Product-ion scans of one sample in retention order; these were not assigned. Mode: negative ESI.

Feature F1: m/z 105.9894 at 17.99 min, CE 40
strong (>30%): 59.9963 61.3808 78.9587 82.5838
medium (5-30%): 91.3642

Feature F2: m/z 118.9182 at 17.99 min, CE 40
strong (>30%): 118.9180
medium (5-30%): 99.9982 101.9241

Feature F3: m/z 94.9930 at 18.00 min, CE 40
strong (>30%): 76.9701
medium (5-30%): 78.9591 94.9932

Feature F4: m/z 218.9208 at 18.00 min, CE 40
strong (>30%): 78.9591
medium (5-30%): 76.9796

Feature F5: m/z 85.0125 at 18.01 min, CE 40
strong (>30%): 53.7613 67.5324 75.5751

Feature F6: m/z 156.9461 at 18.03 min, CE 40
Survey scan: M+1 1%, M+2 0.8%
strong (>30%): 78.9591 156.9462

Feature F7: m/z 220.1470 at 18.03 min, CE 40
strong (>30%): 220.1472
medium (5-30%): 148.0525 205.1237

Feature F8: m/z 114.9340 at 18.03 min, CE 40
strong (>30%): 97.9313 114.9340
weak (<5%): 51.4832 62.5395 69.2032 70.3774

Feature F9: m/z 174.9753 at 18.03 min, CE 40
strong (>30%): 78.9590 156.9461

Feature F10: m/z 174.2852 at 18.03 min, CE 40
strong (>30%): 78.9590 156.9461

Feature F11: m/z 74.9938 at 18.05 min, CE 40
strong (>30%): 59.9671 74.9943
medium (5-30%): 74.9902
weak (<5%): 51.8913

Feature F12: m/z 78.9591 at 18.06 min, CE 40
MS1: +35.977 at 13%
strong (>30%): 78.9591
weak (<5%): 78.9188

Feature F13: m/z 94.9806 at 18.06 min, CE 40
strong (>30%): 77.9697
medium (5-30%): 72.2201
weak (<5%): 91.2517

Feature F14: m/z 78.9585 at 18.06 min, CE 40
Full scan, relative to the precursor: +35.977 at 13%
strong (>30%): 78.9591
weak (<5%): 78.9190

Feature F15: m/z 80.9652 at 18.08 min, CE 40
strong (>30%): 78.9590 80.9653
weak (<5%): 62.9639

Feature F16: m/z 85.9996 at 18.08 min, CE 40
strong (>30%): 85.9995
medium (5-30%): 65.3452 67.7503 70.8907 72.9593

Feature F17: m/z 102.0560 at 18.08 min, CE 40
strong (>30%): 56.9059 102.0569

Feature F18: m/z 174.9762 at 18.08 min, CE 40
strong (>30%): 78.9590 156.9462

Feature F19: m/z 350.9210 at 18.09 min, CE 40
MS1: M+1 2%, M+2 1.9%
strong (>30%): 156.9462 174.9568
medium (5-30%): 78.9590

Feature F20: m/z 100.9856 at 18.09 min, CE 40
strong (>30%): 56.9957 59.0138 60.9930 73.0294

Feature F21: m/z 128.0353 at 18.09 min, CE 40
strong (>30%): 54.7318 65.5290 71.9417 103.6299 128.0356

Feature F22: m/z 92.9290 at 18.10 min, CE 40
strong (>30%): 65.0396 92.9290
medium (5-30%): 74.9907 76.9876

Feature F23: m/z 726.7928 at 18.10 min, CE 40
strong (>30%): 356.8640 374.8733
medium (5-30%): 54.9290 101.0240 127.8847 144.0568 156.9468 237.7395 238.9846 338.8586 530.2864 550.8371

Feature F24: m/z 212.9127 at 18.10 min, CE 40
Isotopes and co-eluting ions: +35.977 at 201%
strong (>30%): 78.9591
medium (5-30%): 212.9134
weak (<5%): 182.8561

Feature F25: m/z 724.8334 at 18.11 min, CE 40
strong (>30%): 156.9460 174.9569 372.8961
medium (5-30%): 78.9594 336.8705 548.8668 580.4548 640.8181 721.7484

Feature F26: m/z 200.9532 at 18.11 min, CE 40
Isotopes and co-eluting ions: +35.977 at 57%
strong (>30%): 156.9461 200.9532
medium (5-30%): 78.9591 130.9263
weak (<5%): 51.0805 69.8858 80.0705 84.0240

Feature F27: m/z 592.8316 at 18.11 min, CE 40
strong (>30%): 78.9591 156.9464 174.9566 227.2700 304.2550 394.8763
medium (5-30%): 58.0532 227.2478 301.0054 475.2313

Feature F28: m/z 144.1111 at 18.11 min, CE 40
strong (>30%): 63.2136 99.9255 100.2094

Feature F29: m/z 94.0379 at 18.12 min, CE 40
strong (>30%): 94.0379
medium (5-30%): 66.0348 76.9701
weak (<5%): 78.9590

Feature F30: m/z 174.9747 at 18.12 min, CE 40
strong (>30%): 78.9590 156.9462

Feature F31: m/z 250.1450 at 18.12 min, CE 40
strong (>30%): 250.1452
medium (5-30%): 78.9591 178.0513 214.9261 216.8507 217.8496 218.1189 231.8752
weak (<5%): 86.0846 105.8631 164.9400 198.1921

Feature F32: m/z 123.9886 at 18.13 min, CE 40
strong (>30%): 56.8355 56.9992 61.4429 77.5337 78.9593 95.1957

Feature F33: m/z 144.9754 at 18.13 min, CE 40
strong (>30%): 71.8980 132.9415 135.7457

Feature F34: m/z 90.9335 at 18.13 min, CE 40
strong (>30%): 74.9908 90.9336
medium (5-30%): 59.9671

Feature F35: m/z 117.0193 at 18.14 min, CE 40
strong (>30%): 99.9258

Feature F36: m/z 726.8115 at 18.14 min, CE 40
strong (>30%): 356.8609 374.8749
medium (5-30%): 156.9464 278.8708 338.8581 550.8335 593.1329

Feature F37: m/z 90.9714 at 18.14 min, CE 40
strong (>30%): 74.9908
medium (5-30%): 59.9672

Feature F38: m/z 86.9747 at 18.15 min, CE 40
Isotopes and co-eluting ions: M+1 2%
strong (>30%): 78.9591

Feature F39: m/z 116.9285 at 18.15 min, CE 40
strong (>30%): 100.9260
medium (5-30%): 53.0351 54.5476 62.4325 107.2937

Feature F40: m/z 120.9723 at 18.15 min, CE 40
strong (>30%): 93.0344 94.9931
medium (5-30%): 120.9726

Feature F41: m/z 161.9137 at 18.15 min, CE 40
strong (>30%): 115.9207
medium (5-30%): 161.9138
weak (<5%): 120.1601 152.9358

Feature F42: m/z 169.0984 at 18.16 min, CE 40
strong (>30%): 125.0972 169.0998
medium (5-30%): 78.9590 96.1200 145.1530

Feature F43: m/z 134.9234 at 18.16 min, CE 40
strong (>30%): 67.9086 90.9338

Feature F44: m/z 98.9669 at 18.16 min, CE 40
strong (>30%): 59.4275 63.2903 65.7269 68.5158

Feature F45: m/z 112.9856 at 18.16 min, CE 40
strong (>30%): 68.9958
medium (5-30%): 58.8610 67.0569 89.7194

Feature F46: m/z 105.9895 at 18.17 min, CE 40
strong (>30%): 59.9962 78.9591 88.9095

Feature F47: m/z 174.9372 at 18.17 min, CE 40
strong (>30%): 78.9591 156.9462

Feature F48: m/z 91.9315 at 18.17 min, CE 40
strong (>30%): 75.9904 91.9315
medium (5-30%): 57.2295

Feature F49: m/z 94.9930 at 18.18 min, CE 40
strong (>30%): 76.9701 94.9932
medium (5-30%): 78.9591

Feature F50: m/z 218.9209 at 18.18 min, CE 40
strong (>30%): 78.9591

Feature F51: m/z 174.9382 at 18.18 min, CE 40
strong (>30%): 78.9591 156.9462

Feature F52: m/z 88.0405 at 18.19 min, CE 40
strong (>30%): 78.9588 80.9632 83.9845 88.0403

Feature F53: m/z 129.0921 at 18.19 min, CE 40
strong (>30%): 119.3785 129.0924
medium (5-30%): 64.3633 75.3231 78.7267 87.4911 104.3512

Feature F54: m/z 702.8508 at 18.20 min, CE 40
strong (>30%): 156.9459 174.9567 350.9185
medium (5-30%): 119.0821 474.4065

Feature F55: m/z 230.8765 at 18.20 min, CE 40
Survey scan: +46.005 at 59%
strong (>30%): 78.9591 230.8763
medium (5-30%): 53.9889 76.9138 88.9208 212.9035 215.8524

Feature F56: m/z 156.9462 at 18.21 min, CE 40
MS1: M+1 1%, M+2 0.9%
strong (>30%): 78.9591 156.9462

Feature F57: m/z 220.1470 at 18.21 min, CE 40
strong (>30%): 220.1473
medium (5-30%): 148.0531 205.1236

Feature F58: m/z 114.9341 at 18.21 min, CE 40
strong (>30%): 97.9314 114.9342
weak (<5%): 50.9725

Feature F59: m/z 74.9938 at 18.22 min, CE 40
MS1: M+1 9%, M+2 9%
strong (>30%): 59.9672 74.9944
medium (5-30%): 74.9901
weak (<5%): 57.9520

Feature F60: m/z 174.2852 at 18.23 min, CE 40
strong (>30%): 78.9591 156.9462

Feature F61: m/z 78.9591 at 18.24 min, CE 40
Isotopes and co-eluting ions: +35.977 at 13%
strong (>30%): 78.9591
weak (<5%): 78.9191

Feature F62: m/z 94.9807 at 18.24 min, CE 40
strong (>30%): 77.9697
weak (<5%): 67.1776 83.6720

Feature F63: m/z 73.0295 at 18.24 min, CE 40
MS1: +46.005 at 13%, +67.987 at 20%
strong (>30%): 73.0295
weak (<5%): 65.0901 69.3668

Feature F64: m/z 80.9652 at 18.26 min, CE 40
strong (>30%): 78.9591 80.9653

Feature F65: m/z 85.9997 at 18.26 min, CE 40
strong (>30%): 85.9998
medium (5-30%): 56.3466 64.3608

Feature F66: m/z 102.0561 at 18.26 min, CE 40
strong (>30%): 69.8293 74.1597 90.4965

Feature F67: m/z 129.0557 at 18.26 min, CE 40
strong (>30%): 61.1542 66.5022 101.0568 111.6372

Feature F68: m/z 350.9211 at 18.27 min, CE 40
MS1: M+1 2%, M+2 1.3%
strong (>30%): 156.9462 174.9568
medium (5-30%): 78.9590

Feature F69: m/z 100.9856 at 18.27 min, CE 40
strong (>30%): 51.0550 56.9955 60.9928

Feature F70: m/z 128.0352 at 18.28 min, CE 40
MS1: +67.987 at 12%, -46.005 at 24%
strong (>30%): 53.4716 84.4173 92.0091 128.0356

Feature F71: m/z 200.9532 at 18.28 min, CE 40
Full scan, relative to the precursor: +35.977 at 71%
strong (>30%): 156.9462 200.9534
medium (5-30%): 78.9589
weak (<5%): 58.9112

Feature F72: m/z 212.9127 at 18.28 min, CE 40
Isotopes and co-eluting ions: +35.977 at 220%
strong (>30%): 78.9591
medium (5-30%): 212.9129

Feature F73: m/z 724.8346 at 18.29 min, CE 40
strong (>30%): 156.9462 174.9569 372.8933
medium (5-30%): 78.9590 163.0857 258.8823 304.2686 354.8844 497.7844

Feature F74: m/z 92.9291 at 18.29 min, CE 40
strong (>30%): 65.0396 92.9290
medium (5-30%): 73.0115 74.9907 76.9877

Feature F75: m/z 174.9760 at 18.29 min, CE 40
strong (>30%): 78.9590 156.9462

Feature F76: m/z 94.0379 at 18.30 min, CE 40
strong (>30%): 94.0379
medium (5-30%): 76.9698
weak (<5%): 78.9592 89.4182

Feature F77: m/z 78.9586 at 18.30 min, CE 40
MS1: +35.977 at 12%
strong (>30%): 78.9590
weak (<5%): 78.9189

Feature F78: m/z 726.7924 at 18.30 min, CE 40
strong (>30%): 356.8642 374.8748
medium (5-30%): 52.9366 78.9593 121.9974 131.0275 156.9469 271.3199 338.8565 513.9894 550.8336 579.5039

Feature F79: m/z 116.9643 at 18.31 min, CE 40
strong (>30%): 99.9258

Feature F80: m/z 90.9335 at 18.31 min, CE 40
strong (>30%): 74.9907 90.9336
medium (5-30%): 59.9672

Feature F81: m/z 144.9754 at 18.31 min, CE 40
strong (>30%): 50.7908 58.7595 65.6618 66.2488 125.7650

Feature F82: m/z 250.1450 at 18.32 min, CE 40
strong (>30%): 250.1454
medium (5-30%): 78.9591 178.0515 216.8510 217.8492 231.8738 232.8734
weak (<5%): 122.9882 214.9266 218.1187 225.0898

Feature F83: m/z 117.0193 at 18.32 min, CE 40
strong (>30%): 99.9258

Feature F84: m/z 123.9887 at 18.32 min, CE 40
strong (>30%): 56.3582 78.9590 81.4729 90.8145 91.9675

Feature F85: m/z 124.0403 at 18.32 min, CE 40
strong (>30%): 54.8637 78.9587 81.7647 124.0403

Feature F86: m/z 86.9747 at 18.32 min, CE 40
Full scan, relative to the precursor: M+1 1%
strong (>30%): 78.9591

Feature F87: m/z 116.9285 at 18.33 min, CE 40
strong (>30%): 100.9259
medium (5-30%): 50.6900 68.3008 94.6150

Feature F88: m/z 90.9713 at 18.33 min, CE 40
strong (>30%): 74.9908
medium (5-30%): 59.9671

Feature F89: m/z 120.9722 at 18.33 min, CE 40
strong (>30%): 93.0344 94.9930 120.9725
medium (5-30%): 98.8848 108.1302

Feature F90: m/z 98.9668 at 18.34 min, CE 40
strong (>30%): 67.6348 70.0816 81.9669 85.9818

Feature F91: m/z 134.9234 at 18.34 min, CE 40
strong (>30%): 90.9334 106.0531

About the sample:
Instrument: Thermo Q Exactive HF-X Orbitrap
Method: negative ion data-dependent MS/MS
Run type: pooled QC
Sample: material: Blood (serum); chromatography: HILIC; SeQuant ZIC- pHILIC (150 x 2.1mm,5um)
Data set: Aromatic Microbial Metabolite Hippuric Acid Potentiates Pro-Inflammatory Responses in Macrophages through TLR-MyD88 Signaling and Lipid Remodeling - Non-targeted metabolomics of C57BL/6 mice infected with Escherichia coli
